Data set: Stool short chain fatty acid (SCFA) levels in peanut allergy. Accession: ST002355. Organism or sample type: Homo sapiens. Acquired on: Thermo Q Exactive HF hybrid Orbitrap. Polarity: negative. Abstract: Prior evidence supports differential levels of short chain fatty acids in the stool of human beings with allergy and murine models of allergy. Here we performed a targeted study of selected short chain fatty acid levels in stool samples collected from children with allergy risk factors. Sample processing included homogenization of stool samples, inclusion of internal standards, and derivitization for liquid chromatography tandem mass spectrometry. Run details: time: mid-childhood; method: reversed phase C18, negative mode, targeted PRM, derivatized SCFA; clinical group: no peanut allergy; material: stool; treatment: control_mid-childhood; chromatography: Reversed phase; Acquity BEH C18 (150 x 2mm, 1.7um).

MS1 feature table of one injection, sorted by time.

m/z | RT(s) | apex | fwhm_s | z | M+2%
429.0012 | 627 | 7.1e3 | 8 | - | -
345.0387 | 627 | 7.0e3 | 6 | - | -
405.0013 | 627 | 6.6e3 | 2 | - | -
429.0177 | 627 | 7.5e3 | 9 | - | -
434.9919 | 627 | 6.9e3 | 5 | - | -
184.8952 | 627 | 6.4e3 | 4 | - | -
345.0187 | 627 | 8.1e3 | 15 | - | -
379.0047 | 627 | 6.5e3 | 3 | - | -
447.1280 | 627 | 9.3e3 | 2 | - | -
282.9541 | 627 | 6.8e3 | 2 | - | -
219.0450 | 627 | 6.4e3 | 3 | - | -
229.9012 | 627 | 6.1e3 | 2 | - | -
287.0169 | 628 | 8.1e3 | 6 | - | -
328.9874 | 628 | 7.4e3 | 6 | - | -
466.9981 | 628 | 7.3e3 | 10 | - | -
174.9146 | 628 | 6.6e3 | 6 | - | -
154.9180 | 628 | 6.4e3 | 4 | - | -
327.9745 | 628 | 6.3e3 | 3 | - | -
242.9898 | 628 | 6.1e3 | 2 | - | -
337.2063 | 628 | 1.1e4 | 30 | - | -
245.0016 | 628 | 1.0e4 | 21 | - | -
335.0541 | 628 | 9.0e3 | 14 | - | -
362.9704 | 628 | 8.1e3 | 3 | - | -
251.0151 | 628 | 7.5e3 | 7 | - | -
187.8885 | 628 | 6.4e3 | 2 | - | -
234.9838 | 628 | 1.0e4 | 44 | - | -
280.9864 | 628 | 8.6e3 | 5 | - | -
311.8341 | 628 | 7.0e3 | 5 | - | -
235.9908 | 628 | 1.2e4 | 2 | - | -
251.0316 | 628 | 6.7e3 | 7 | - | -
227.9669 | 628 | 6.1e3 | 2 | - | -
392.0054 | 628 | 5.9e3 | 3 | - | -
322.9939 | 629 | 8.5e3 | 14 | - | -
203.0136 | 629 | 5.5e3 | 2 | - | -
245.0048 | 629 | 6.1e3 | 3 | - | -
344.9959 | 630 | 1.4e4 | 11 | - | -
254.8925 | 630 | 8.7e3 | 17 | - | -
304.9156 | 630 | 8.3e3 | 10 | - | -
461.0440 | 630 | 7.4e3 | 14 | - | -
203.8443 | 630 | 7.0e3 | 6 | - | -
161.9130 | 630 | 5.4e3 | 3 | - | -
264.9349 | 630 | 1.1e4 | 65 | - | -
411.0107 | 630 | 8.2e3 | 8 | - | -
424.0118 | 630 | 6.9e3 | 3 | - | -
285.0372 | 630 | 6.4e3 | 6 | - | -
212.9976 | 630 | 6.2e3 | 2 | - | -
360.9938 | 630 | 5.8e3 | 3 | - | -
233.9469 | 630 | 5.5e3 | 5 | - | -
234.9344 | 630 | 6.9e3 | 3 | - | -
166.9262 | 631 | 1.0e4 | 44 | - | -
285.0012 | 631 | 8.5e3 | 10 | - | -
312.9924 | 631 | 7.4e3 | 3 | - | -
211.0187 | 631 | 8.7e3 | 11 | - | -
229.8744 | 631 | 7.2e3 | 14 | - | -
471.0099 | 631 | 6.7e3 | 6 | - | -
377.0249 | 631 | 6.4e3 | 2 | - | -
235.9902 | 631 | 1.3e4 | 4 | - | -
289.1064 | 631 | 9.4e3 | 3 | - | -
398.9904 | 631 | 9.1e3 | 20 | - | -
344.0073 | 631 | 7.7e3 | 8 | - | -
328.9872 | 631 | 6.2e3 | 2 | - | -
209.9188 | 631 | 5.9e3 | 3 | - | -
192.9891 | 631 | 7.8e3 | 13 | - | -
330.8999 | 631 | 7.6e3 | 5 | - | -
152.9962 | 631 | 7.0e3 | 4 | - | -
315.0643 | 631 | 6.5e3 | 3 | - | -
234.1583 | 631 | 5.5e3 | 1 | - | -
415.0014 | 632 | 8.7e3 | 8 | - | -
257.0257 | 632 | 7.4e3 | 7 | - | -
217.8540 | 632 | 6.7e3 | 10 | - | -
184.8948 | 632 | 6.5e3 | 4 | - | -
426.9831 | 632 | 6.3e3 | 4 | - | -
463.0034 | 632 | 8.2e3 | 8 | - | -
393.0001 | 632 | 7.1e3 | 18 | - | -
302.8996 | 632 | 6.7e3 | 10 | - | -
327.0087 | 632 | 9.4e3 | 9 | - | -
239.0148 | 632 | 8.9e3 | 2 | - | -
299.0170 | 632 | 8.8e3 | 11 | - | -
385.0148 | 632 | 8.5e3 | 2 | - | -
151.0393 | 632 | 7.4e3 | 8 | - | -
495.0295 | 632 | 1.0e4 | 29 | - | -
174.9979 | 632 | 8.6e3 | 4 | - | -
262.8517 | 632 | 7.5e3 | 3 | - | -
287.1223 | 632 | 6.9e3 | 4 | - | -
360.9937 | 632 | 6.2e3 | 3 | - | -
407.0158 | 633 | 7.4e3 | 5 | - | -
377.0449 | 633 | 6.9e3 | 6 | - | -
345.0386 | 633 | 7.0e3 | 5 | - | -
331.0387 | 633 | 6.7e3 | 3 | - | -
457.1852 | 633 | 1.1e4 | 2 | - | -
429.0012 | 633 | 9.0e3 | 17 | - | -
191.0195 | 633 | 7.0e3 | 4 | - | -
174.9145 | 633 | 6.5e3 | 2 | - | -
425.0263 | 634 | 8.1e3 | 7 | - | -
424.0119 | 634 | 6.9e3 | 1 | - | -
361.0127 | 634 | 5.6e3 | 1 | - | -
447.0087 | 634 | 7.7e3 | 6 | - | -
184.8894 | 634 | 6.0e3 | 4 | - | -
187.8884 | 634 | 8.8e3 | 6 | - | -
466.9982 | 634 | 7.9e3 | 13 | - | -
